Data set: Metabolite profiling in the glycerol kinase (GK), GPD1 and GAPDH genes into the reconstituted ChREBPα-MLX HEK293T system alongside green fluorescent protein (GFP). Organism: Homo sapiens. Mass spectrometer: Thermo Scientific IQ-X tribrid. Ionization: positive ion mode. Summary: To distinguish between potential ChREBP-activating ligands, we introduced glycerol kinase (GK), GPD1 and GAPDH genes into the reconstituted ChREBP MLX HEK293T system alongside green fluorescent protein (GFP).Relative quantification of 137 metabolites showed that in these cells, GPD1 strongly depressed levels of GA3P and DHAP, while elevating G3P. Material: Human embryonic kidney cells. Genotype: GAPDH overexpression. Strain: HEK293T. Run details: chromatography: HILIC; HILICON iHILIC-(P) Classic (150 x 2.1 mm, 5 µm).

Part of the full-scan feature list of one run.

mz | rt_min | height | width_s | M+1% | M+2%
87.079 | 7.39 | 1.8e5 | 9 | - | -
72.056 | 7.39 | 1.7e5 | 10 | - | -
260.172 | 7.41 | 8.7e4 | 10 | - | -
111.026 | 7.44 | 9.7e4 | 4 | - | -
219.134 | 7.46 | 4.9e5 | 6 | - | -
280.092 | 7.46 | 4.4e5 | 9 | - | -
523.200 | 7.46 | 3.1e5 | 6 | - | -
87.055 | 7.46 | 2.4e5 | 10 | - | -
262.103 | 7.46 | 1.8e5 | 7 | - | -
283.111 | 7.46 | 1.4e5 | 7 | - | -
102.066 | 7.46 | 6.8e4 | 9 | - | -
436.150 | 7.51 | 3.2e5 | 6 | - | -
336.088 | 7.51 | 9.7e4 | 7 | - | -
130.063 | 7.54 | 2.8e5 | 13 | - | -
77.022 | 7.59 | 5.8e5 | 10 | - | -
233.059 | 7.59 | 5.8e5 | 16 | - | -
86.096 | 7.59 | 5.5e5 | 10 | - | -
77.023 | 7.59 | 4.6e5 | 12 | - | -
613.161 | 7.59 | 2.7e5 | 10 | - | -
104.071 | 7.61 | 4.3e5 | 10 | - | -
375.199 | 7.61 | 4.2e5 | 7 | - | -
233.077 | 7.61 | 4.1e5 | 6 | - | -
149.058 | 7.61 | 4.0e5 | 9 | - | -
87.055 | 7.61 | 4.0e5 | 6 | - | -
147.548 | 7.61 | 2.3e5 | 7 | - | -
171.138 | 7.61 | 2.1e5 | 13 | - | -
85.028 | 7.61 | 1.9e5 | 10 | - | -
126.022 | 7.63 | 3.1e5 | 10 | - | -
471.293 | 7.63 | 2.8e5 | 6 | - | -
70.065 | 7.63 | 2.7e5 | 12 | - | -
131.034 | 7.63 | 2.7e5 | 9 | - | -
146.607 | 7.63 | 2.3e5 | 9 | - | -
185.033 | 7.66 | 5.5e5 | 9 | - | -
263.087 | 7.66 | 5.2e5 | 6 | - | -
148.054 | 7.66 | 4.9e5 | 10 | - | -
304.114 | 7.66 | 3.1e5 | 7 | - | -
99.055 | 7.66 | 2.2e5 | 13 | - | -
146.081 | 7.66 | 1.7e5 | 13 | - | -
204.123 | 7.66 | 1.6e5 | 15 | - | -
72.081 | 7.66 | 1.5e5 | 12 | - | -
436.139 | 7.66 | 1.4e5 | 6 | - | -
236.150 | 7.68 | 4.6e5 | 12 | 36 | -
177.022 | 7.68 | 3.2e5 | 6 | - | -
81.045 | 7.68 | 2.2e5 | 8 | - | -
73.790 | 7.71 | 5.4e5 | 7 | - | -
73.791 | 7.71 | 3.6e5 | 6 | - | -
686.099 | 7.71 | 2.8e5 | 8 | - | -
130.086 | 7.71 | 1.5e5 | 6 | - | -
166.028 | 7.71 | 1.2e5 | 6 | - | -
73.902 | 7.71 | 1.1e5 | 6 | - | -
542.069 | 7.73 | 3.6e5 | 6 | - | -
119.082 | 7.73 | 2.9e5 | 8 | - | -
332.563 | 7.73 | 2.9e5 | 6 | - | -
103.087 | 7.73 | 2.5e5 | 8 | - | -
201.087 | 7.73 | 1.3e5 | 5 | - | -
168.044 | 7.73 | 1.3e5 | 5 | - | -
249.054 | 7.73 | 1.1e5 | 6 | - | -
690.114 | 7.73 | 8.3e4 | 6 | - | -
198.089 | 7.73 | 7.9e4 | 5 | - | -
189.124 | 7.73 | 7.8e4 | 5 | - | -
212.165 | 7.73 | 6.7e4 | 5 | - | -
158.154 | 7.73 | 6.1e4 | 5 | - | -
87.092 | 7.73 | 5.4e4 | 8 | - | -
317.194 | 7.73 | 5.2e4 | 8 | - | -
111.092 | 7.73 | 4.9e4 | 14 | - | -
335.065 | 7.73 | 4.5e4 | 5 | - | -
226.144 | 7.73 | 3.8e4 | 6 | - | -
100.039 | 7.73 | 3.5e4 | 15 | - | -
155.154 | 7.73 | 3.4e4 | 5 | - | -
473.120 | 7.78 | 2.1e5 | 9 | 13 | -
246.145 | 7.78 | 7.8e4 | 8 | - | -
158.046 | 7.78 | 5.3e4 | 12 | - | -
345.214 | 7.78 | 4.2e4 | 6 | - | -
112.051 | 7.78 | 3.4e4 | 8 | - | -
391.184 | 7.78 | 3.4e4 | 6 | - | -
190.119 | 7.81 | 1.8e5 | 11 | - | -
242.078 | 7.83 | 1.1e5 | 9 | - | -
346.048 | 7.86 | 6.0e5 | 7 | - | -
72.044 | 7.86 | 4.9e5 | 9 | - | -
330.074 | 7.86 | 4.9e5 | 6 | - | -
88.039 | 7.86 | 4.6e5 | 7 | - | -
132.082 | 7.86 | 4.2e5 | 6 | - | -
116.034 | 7.86 | 4.2e5 | 7 | - | -
132.083 | 7.86 | 3.7e5 | 6 | - | -
950.600 | 7.86 | 3.1e5 | 6 | 94 | -
405.210 | 7.86 | 2.9e5 | 12 | - | -
99.055 | 7.86 | 2.7e5 | 12 | - | -
182.081 | 7.86 | 2.4e5 | 6 | - | -
80.050 | 7.86 | 2.2e5 | 7 | - | -
176.056 | 7.86 | 1.8e5 | 11 | - | -
250.051 | 7.86 | 1.8e5 | 9 | - | -
359.193 | 7.86 | 1.6e5 | 7 | - | -
279.094 | 7.86 | 1.6e5 | 12 | - | -
312.025 | 7.86 | 1.6e5 | 6 | - | -
190.108 | 7.86 | 1.6e5 | 9 | - | -
185.033 | 7.86 | 1.4e5 | 6 | - | -
198.209 | 7.86 | 1.3e5 | 9 | - | -
341.219 | 7.86 | 1.2e5 | 6 | - | -
120.081 | 7.86 | 1.1e5 | 18 | - | -
296.066 | 7.86 | 1.1e5 | 6 | - | -
